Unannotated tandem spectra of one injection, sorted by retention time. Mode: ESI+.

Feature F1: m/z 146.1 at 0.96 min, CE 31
- 128.1:100
- 87.1:92
- 104.1:82
- 129.0:51
- 86.1:26
- 60.1:15
- 127.1:14
- 85.2:4

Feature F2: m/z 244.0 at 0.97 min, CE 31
- 112.2:100

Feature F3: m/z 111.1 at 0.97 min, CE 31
- 84.2:100
- 94.2:99
- 82.1:94
- 111.0:86
- 95.2:44
- 83.1:40
- 93.0:21
- 81.3:19
- 68.0:16
- 69.1:11

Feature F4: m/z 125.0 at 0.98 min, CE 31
- 107.2:100
- 97.2:90
- 82.2:33
- 69.2:25
- 81.2:22
- 96.4:21
- 79.1:20
- 106.2:18
- 83.1:18
- 125.2:16
- 108.2:15
- 68.1:14
- 95.2:12
- 98.3:10
- 84.3:7
- 105.2:7
- 80.2:5
- 88.4:4
- 93.1:4
- 109.0:3

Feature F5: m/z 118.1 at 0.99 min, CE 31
- 72.1:100

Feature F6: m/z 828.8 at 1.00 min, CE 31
- 325.0:100
- 782.7:86
- 487.0:65
- 611.2:44
- 633.8:42
- 657.1:34

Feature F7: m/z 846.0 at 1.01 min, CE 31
- 648.4:100
- 810.9:90
- 649.0:89
- 666.6:78
- 555.1:59
- 486.1:41
- 660.9:40
- 324.9:32
- 807.2:32
- 828.7:30
- 713.6:24
- 568.7:21
- 330.2:8

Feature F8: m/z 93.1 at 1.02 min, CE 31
- 75.2:100
- 57.1:7

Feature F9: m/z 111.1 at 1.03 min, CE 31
- 83.1:100
- 93.2:75
- 69.1:43
- 111.2:29
- 68.2:17
- 67.1:16
- 84.2:15
- 103.2:13
- 82.1:12
- 55.3:10
- 94.1:8
- 81.3:3

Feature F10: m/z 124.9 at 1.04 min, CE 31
- 107.1:100
- 97.2:39
- 81.1:14
- 82.2:14
- 106.0:13
- 83.2:10
- 96.1:9
- 68.1:9
- 108.2:8
- 57.2:7
- 125.2:7
- 69.1:5
- 79.1:4

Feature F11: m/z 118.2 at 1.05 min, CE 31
- 72.1:100

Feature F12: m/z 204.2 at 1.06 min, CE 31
- 85.1:100
- 145.0:93
- 60.1:16
- 100.2:6
- 185.1:6
- 125.2:3
- 186.1:3
- 146.1:3
- 126.1:3

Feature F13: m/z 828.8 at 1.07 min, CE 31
- 324.9:100
- 487.1:43
- 486.2:43
- 648.7:36
- 587.4:26
- 740.2:19
- 792.5:19
- 667.0:18
- 465.6:18
- 698.3:17
- 810.8:6

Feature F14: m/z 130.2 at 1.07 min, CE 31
- 84.1:100

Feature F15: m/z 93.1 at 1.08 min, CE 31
- 75.0:100
- 57.1:11

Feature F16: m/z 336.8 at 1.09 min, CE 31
- 169.1:100

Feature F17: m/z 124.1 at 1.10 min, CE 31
- 124.1:100
- 81.2:4
- 95.3:4
- 80.2:3
- 68.3:2
- 106.1:2
- 97.3:2
- 67.2:1
- 78.4:1
- 82.1:1
- 106.9:1
- 69.1:1
- 58.0:1

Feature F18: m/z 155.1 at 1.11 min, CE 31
- 138.1:100
- 137.1:92
- 109.1:30
- 108.1:27
- 107.2:8
- 136.2:7

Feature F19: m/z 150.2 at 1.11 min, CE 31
- 133.1:100
- 104.1:32

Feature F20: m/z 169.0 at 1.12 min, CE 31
- 141.0:100
- 151.0:31
- 152.0:27
- 126.1:6
- 142.1:5

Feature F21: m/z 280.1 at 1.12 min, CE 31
- 262.1:100

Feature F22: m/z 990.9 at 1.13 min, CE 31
- 648.4:100
- 882.1:86
- 925.3:76
- 810.9:64
- 486.8:23
- 929.2:20

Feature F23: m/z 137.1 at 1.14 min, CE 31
- 119.0:100
- 137.0:85
- 95.2:23
- 81.1:17
- 65.0:13
- 93.1:8
- 73.1:8
- 100.2:7
- 90.2:7
- 110.1:7
- 109.2:4
- 89.4:4
- 108.1:4

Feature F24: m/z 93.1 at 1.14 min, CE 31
- 75.1:100
- 57.1:7

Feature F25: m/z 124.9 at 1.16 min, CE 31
- 107.1:100
- 97.2:33
- 81.1:20
- 106.0:14
- 82.2:13
- 96.2:12
- 68.1:10
- 108.1:10
- 69.2:9
- 79.1:5
- 83.3:5
- 125.2:4
- 57.1:4

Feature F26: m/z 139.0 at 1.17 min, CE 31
- 121.1:100
- 95.1:9
- 83.1:9
- 81.1:5
- 93.1:5
- 111.1:4
- 110.1:3
- 97.1:3

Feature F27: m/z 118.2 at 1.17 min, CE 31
- 72.1:100

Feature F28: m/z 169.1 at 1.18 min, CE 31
- 151.0:100
- 141.1:52
- 123.1:15
- 152.1:9
- 107.2:8
- 109.1:3

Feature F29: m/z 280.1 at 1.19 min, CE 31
- 262.1:100

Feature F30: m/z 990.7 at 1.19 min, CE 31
- 767.3:100
- 972.9:80
- 826.2:65
- 486.8:49
- 665.4:44
- 871.0:34
- 326.0:34
- 705.1:32
- 970.7:31
- 810.3:29
- 687.1:28
- 766.5:20
- 648.9:16
- 324.4:16
- 288.6:13
- 850.9:9

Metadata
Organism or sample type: Rattus norvegicus
Mass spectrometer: Thermo Q Exactive Orbitrap
Method: positive mode, reversed phase C18-PFP
Material: brain tissue
This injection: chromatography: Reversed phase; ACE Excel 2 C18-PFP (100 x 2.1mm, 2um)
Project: Cocaine administration and withdrawal
Repository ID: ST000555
